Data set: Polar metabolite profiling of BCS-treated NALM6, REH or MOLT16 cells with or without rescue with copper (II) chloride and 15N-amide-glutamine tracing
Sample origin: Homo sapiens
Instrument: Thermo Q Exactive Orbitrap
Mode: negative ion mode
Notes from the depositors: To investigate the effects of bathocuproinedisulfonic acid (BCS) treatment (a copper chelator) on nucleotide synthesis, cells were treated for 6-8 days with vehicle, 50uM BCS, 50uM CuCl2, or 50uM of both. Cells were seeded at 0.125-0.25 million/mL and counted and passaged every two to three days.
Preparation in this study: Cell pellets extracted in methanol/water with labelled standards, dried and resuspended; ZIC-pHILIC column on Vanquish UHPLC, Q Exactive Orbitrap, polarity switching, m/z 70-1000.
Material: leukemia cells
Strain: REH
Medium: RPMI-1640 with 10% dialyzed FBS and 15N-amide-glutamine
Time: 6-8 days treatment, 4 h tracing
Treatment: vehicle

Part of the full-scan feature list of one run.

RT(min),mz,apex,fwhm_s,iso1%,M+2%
4.55,429.936,1.3e6,4,-,-
4.55,230.996,1.2e6,17,-,-
4.55,227.012,1.2e6,10,-,-
4.55,307.130,1.1e6,10,-,-
4.55,244.008,1.0e6,4,-,-
4.56,255.241,4.8e5,13,-,-
4.57,258.012,2.4e6,9,-,-
4.57,168.047,2.2e6,30,-,-
4.57,108.005,1.9e6,12,-,-
4.57,394.916,1.7e6,7,-,-
4.57,263.972,1.6e6,7,-,-
4.57,309.994,1.4e6,8,-,-
4.57,394.885,1.2e6,9,-,-
4.59,243.991,8.5e5,6,-,-
4.59,175.977,2.1e6,9,-,-
4.59,202.015,1.8e6,6,-,-
4.59,247.978,1.6e6,9,-,-
4.59,78.906,1.5e6,10,-,-
4.59,259.967,1.4e6,9,-,-
4.59,258.030,1.3e6,9,-,-
4.59,236.969,1.3e6,7,-,-
4.59,275.014,1.2e6,7,-,-
4.62,212.019,2.7e6,41,-,-
4.62,395.008,1.9e6,13,-,-
4.62,139.031,1.6e6,32,-,-
4.62,147.016,1.5e6,13,-,-
4.62,155.968,1.2e6,7,-,-
4.64,242.005,1.1e6,7,-,-
4.64,173.027,1.6e6,10,-,-
4.64,198.987,1.3e6,6,-,-
4.67,229.999,1.9e6,3,-,-
4.69,257.952,2.2e6,6,-,-
4.69,286.972,1.6e6,15,-,-
4.69,416.948,9.6e5,12,-,-
4.71,244.008,1.0e6,7,-,-
4.71,153.990,2.5e6,13,-,-
4.71,170.993,1.6e6,6,-,-
4.71,138.944,1.3e6,9,-,-
4.73,261.226,1.0e6,36,-,-
4.74,154.998,2.4e6,7,-,-
4.74,157.013,1.6e6,6,-,-
4.74,395.166,1.5e6,6,-,-
4.74,302.015,1.1e6,12,-,-
4.79,228.009,2.0e6,16,-,-
4.79,243.991,1.4e6,9,-,-
4.81,259.967,1.1e6,6,-,-
4.81,189.980,2.5e6,28,-,-
4.81,176.019,2.1e6,28,-,-
4.81,258.020,1.8e6,7,-,-
4.81,208.975,1.4e6,6,-,-
4.81,259.096,9.5e5,4,-,-
4.81,286.972,9.3e5,6,-,-
4.84,140.992,1.8e6,16,-,-
4.84,233.988,1.3e6,7,-,-
4.84,309.994,1.1e6,6,-,-
4.85,255.241,6.3e5,22,-,-
4.86,178.988,2.1e6,12,-,-
4.86,139.031,1.7e6,22,-,-
4.86,198.015,1.7e6,7,-,-
4.86,173.027,1.4e6,10,-,-
4.86,76.748,1.1e6,19,-,-
4.88,155.978,2.5e6,15,-,-
4.88,108.005,2.1e6,13,-,-
4.88,174.100,1.9e6,7,-,-
4.91,257.948,1.7e6,8,-,-
4.91,259.966,1.6e6,7,-,-
4.91,260.096,1.1e6,9,-,-
4.93,227.012,1.2e6,4,-,-
4.93,259.096,9.6e5,7,-,-
4.95,395.942,2.0e6,6,-,-
4.96,230.004,8.6e5,4,-,-
4.98,395.168,2.5e6,4,-,-
4.98,87.996,2.3e6,9,-,-
4.98,229.999,2.2e6,13,-,-
4.98,170.993,1.6e6,7,-,-
4.98,310.978,1.5e6,10,-,-
5.00,243.991,1.1e6,6,-,-
5.02,261.991,1.8e6,22,-,-
5.02,263.972,1.3e6,19,-,-
5.03,257.936,2.6e6,7,-,-
5.03,236.969,9.1e5,6,-,-
5.05,286.972,1.7e6,13,-,-
5.05,227.012,1.2e6,5,-,-
5.07,261.226,1.1e6,9,-,-
5.08,258.024,2.5e6,5,-,-
5.08,259.963,2.3e6,6,-,-
5.08,218.991,2.2e6,9,-,-
5.08,198.015,1.8e6,7,-,-
5.10,233.978,2.3e6,12,-,-
5.10,395.180,2.2e6,3,-,-
5.10,215.988,2.2e6,15,-,-
5.10,155.978,2.1e6,6,-,-
5.10,246.986,1.8e6,33,-,-
5.10,275.014,1.5e6,6,-,-
5.12,258.875,1.2e6,20,-,-
5.15,201.998,1.8e6,12,-,-
5.15,138.944,1.8e6,16,-,-
5.15,260.002,1.3e6,6,-,-
5.17,380.986,1.8e6,10,-,-
5.17,292.966,1.8e6,7,-,-
